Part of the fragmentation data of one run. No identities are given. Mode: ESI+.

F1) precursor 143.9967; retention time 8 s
84.9597 (100), 97.0076 (10), 102.0128 (4), 102.9702 (15), 119.9510 (3), 120.0234 (44), 121.9658 (8), 122.0190 (54)

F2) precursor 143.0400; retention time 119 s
78.9971 (5), 84.9597 (58), 97.0076 (22), 102.0128 (10), 102.9703 (10), 120.0234 (100)

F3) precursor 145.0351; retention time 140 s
84.9597 (9), 97.0074 (7), 121.9658 (14), 122.0190 (100)

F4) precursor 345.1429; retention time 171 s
204.0636 (25), 285.9192 (7), 345.1422 (100)

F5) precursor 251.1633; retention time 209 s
53.0544 (5), 93.0697 (8), 105.0702 (7), 107.0853 (8), 109.1012 (23), 113.0956 (7), 121.0645 (7), 121.1010 (8), 125.0959 (14), 131.0863 (5), 132.0185 (6), 143.8175 (5), 147.1174 (8), 179.0701 (7), 187.1475 (30), 205.1586 (13), 212.7553 (6), 221.1487 (6), 233.1532 (30), 251.1620 (100)

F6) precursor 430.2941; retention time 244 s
187.8823 (5), 265.3102 (7), 278.7377 (7), 389.2286 (100), 390.2323 (26), 401.6616 (7), 420.1318 (6), 430.2915 (26)

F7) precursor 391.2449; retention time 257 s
94.0510 (4), 171.8905 (5), 269.2383 (5), 391.2461 (100)

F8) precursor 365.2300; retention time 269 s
81.0697 (6), 87.1006 (5), 115.0931 (5), 272.0842 (5), 285.1854 (10), 303.1946 (100), 320.0697 (6), 347.2211 (8), 365.2294 (68)

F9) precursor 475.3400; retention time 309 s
70.9818 (5), 82.9450 (36), 131.1140 (5), 135.1164 (7), 475.3386 (100)

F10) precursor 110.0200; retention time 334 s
67.0545 (7), 72.9377 (3), 77.9988 (13), 87.0040 (100), 88.0045 (3), 96.0092 (7)

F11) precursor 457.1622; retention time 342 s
86.8797 (5), 142.9387 (21), 347.1962 (5), 457.1619 (100)

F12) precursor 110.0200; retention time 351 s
67.0545 (10), 77.9988 (14), 87.0040 (100), 96.0094 (8)

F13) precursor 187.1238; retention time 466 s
62.9611 (4), 88.0216 (27), 122.9644 (20), 187.1225 (100)

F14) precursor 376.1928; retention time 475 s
50.9766 (4), 115.1477 (5), 218.2126 (5), 237.2786 (5), 263.2327 (6), 302.3477 (6), 333.1486 (21), 335.1655 (100), 336.1685 (11)

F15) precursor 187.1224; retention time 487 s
88.0216 (17), 88.9318 (2), 122.9643 (13), 145.9810 (4), 187.1224 (100)

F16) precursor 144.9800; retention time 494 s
62.9294 (18), 103.9554 (13), 121.9660 (100), 144.9818 (4)

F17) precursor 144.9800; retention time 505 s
62.9294 (17), 103.9553 (12), 121.9659 (100)

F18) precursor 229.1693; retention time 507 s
148.0877 (4), 229.1692 (100)

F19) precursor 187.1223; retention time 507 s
88.0215 (13), 122.9640 (11), 145.9797 (3), 187.1224 (100)

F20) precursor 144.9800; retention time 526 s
62.9294 (24), 103.9553 (14), 121.9659 (100), 144.9817 (4)

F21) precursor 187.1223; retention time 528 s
65.9765 (1), 88.0215 (7), 112.0630 (1), 122.9641 (6), 187.1225 (100)

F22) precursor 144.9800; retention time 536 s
62.9293 (18), 103.9553 (13), 121.9659 (100), 144.9817 (3)

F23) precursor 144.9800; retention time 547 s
62.9293 (20), 103.9554 (11), 121.9659 (100), 144.9820 (5)

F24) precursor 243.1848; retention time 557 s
56.0693 (3), 67.0264 (3), 177.9071 (4), 184.8880 (4), 243.1852 (100)

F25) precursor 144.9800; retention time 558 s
62.9294 (16), 103.9554 (12), 121.9659 (100), 144.9823 (4)

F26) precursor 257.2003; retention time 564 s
50.0381 (4), 51.0810 (3), 87.9767 (6), 257.2008 (100)

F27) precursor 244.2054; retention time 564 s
51.7647 (5), 60.3656 (5), 63.3993 (7), 64.2722 (6), 69.2852 (7), 87.4029 (6), 111.4053 (7), 244.2071 (100)

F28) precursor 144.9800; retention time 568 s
62.9293 (19), 103.9553 (13), 121.9659 (100), 144.9814 (4)

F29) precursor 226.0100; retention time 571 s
83.0853 (92), 97.1007 (100), 101.0212 (72), 119.0301 (87)

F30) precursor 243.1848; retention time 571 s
57.9686 (5), 221.0801 (5), 243.1855 (100)

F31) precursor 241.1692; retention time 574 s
52.8034 (5), 54.5559 (5), 75.8643 (6), 78.4619 (6), 100.7857 (5), 153.6337 (6), 225.7777 (5), 241.1700 (100)

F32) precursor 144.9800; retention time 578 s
62.9293 (20), 103.9553 (15), 120.9648 (4), 121.9659 (100), 144.9818 (4)

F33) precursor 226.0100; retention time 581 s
69.0701 (100), 91.9087 (47), 113.1075 (55)

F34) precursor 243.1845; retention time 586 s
89.7985 (5), 129.1981 (6), 201.6854 (6), 243.1848 (100)

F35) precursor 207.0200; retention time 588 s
115.9638 (100), 116.9717 (4), 133.9743 (25), 148.1119 (4), 156.9905 (4), 165.9905 (8), 184.0009 (13)

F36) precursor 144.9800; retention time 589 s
62.9293 (20), 103.9554 (15), 120.9645 (4), 121.9659 (100), 144.9819 (5)

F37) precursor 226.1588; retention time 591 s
70.9217 (92), 78.8893 (92), 158.1309 (100), 171.2167 (94)

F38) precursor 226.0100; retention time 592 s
184.0607 (100), 195.0639 (99)

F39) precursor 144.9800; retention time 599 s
62.9293 (17), 103.9555 (11), 121.9659 (100), 144.9819 (4)

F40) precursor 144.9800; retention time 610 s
62.9294 (21), 103.9554 (13), 121.9659 (100), 144.9818 (5)

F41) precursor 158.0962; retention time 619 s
92.0158 (3), 102.0908 (4), 117.9594 (13), 158.0961 (100)

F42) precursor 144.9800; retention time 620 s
62.9294 (22), 103.9553 (15), 120.9650 (3), 121.9659 (100), 144.9818 (3)

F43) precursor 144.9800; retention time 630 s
62.9294 (19), 103.9554 (16), 121.9659 (100), 144.9818 (4)

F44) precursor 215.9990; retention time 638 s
87.9770 (100), 118.0856 (23)

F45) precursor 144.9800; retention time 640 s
62.9294 (20), 103.9552 (13), 120.9648 (4), 121.9659 (100), 144.9821 (6)

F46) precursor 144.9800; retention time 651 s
62.9294 (21), 103.9554 (14), 121.9659 (100), 144.9823 (4)

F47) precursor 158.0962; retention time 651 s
65.0347 (3), 90.9765 (33), 102.0908 (5), 115.9643 (4), 117.9591 (3), 123.9960 (3), 158.0960 (100)

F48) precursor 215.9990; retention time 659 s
63.9912 (14), 83.0333 (18), 87.9770 (100), 173.9887 (59)

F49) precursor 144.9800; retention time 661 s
62.9294 (20), 103.9554 (13), 121.9659 (100), 144.9822 (5)

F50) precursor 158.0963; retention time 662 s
90.9765 (38), 102.0914 (5), 117.9594 (6), 158.0961 (100)

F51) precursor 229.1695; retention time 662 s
70.0812 (3), 89.1180 (3), 229.1693 (100)

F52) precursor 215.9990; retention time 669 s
59.9553 (10), 84.0994 (9), 85.9732 (11), 87.9769 (100), 111.0159 (9), 166.1512 (10), 167.0241 (10), 173.9884 (60)

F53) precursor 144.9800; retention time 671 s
62.9294 (17), 103.9553 (12), 120.9646 (3), 121.9659 (100), 144.9821 (5)

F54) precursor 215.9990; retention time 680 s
87.9770 (100), 105.0889 (10), 173.9880 (67)

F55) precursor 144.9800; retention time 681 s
62.9294 (17), 103.9552 (15), 121.9660 (100), 144.9821 (6)

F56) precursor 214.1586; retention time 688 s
87.9769 (100), 105.0049 (14), 172.8818 (15), 173.9884 (75), 214.1584 (74)

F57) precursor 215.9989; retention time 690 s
87.9769 (100), 88.9302 (10), 173.9890 (49)

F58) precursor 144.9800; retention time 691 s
62.9293 (17), 103.9554 (12), 121.9660 (100), 144.9819 (3)

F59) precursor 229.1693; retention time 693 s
82.0087 (3), 169.1616 (3), 229.1692 (100)

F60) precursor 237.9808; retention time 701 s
87.9770 (100), 152.9644 (8)

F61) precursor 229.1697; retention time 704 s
64.9025 (1), 66.9954 (2), 148.0872 (3), 164.9850 (2), 211.1250 (10), 229.1694 (100)

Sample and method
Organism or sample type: Rattus norvegicus
Instrument: Q Exactive
Extract: 50% MeOH
Method: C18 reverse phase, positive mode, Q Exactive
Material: cecum
Setting: site MI
Project: CMI - SEED - Cecum Metabolomics
Tags: rat, cecum, SEED, CMI
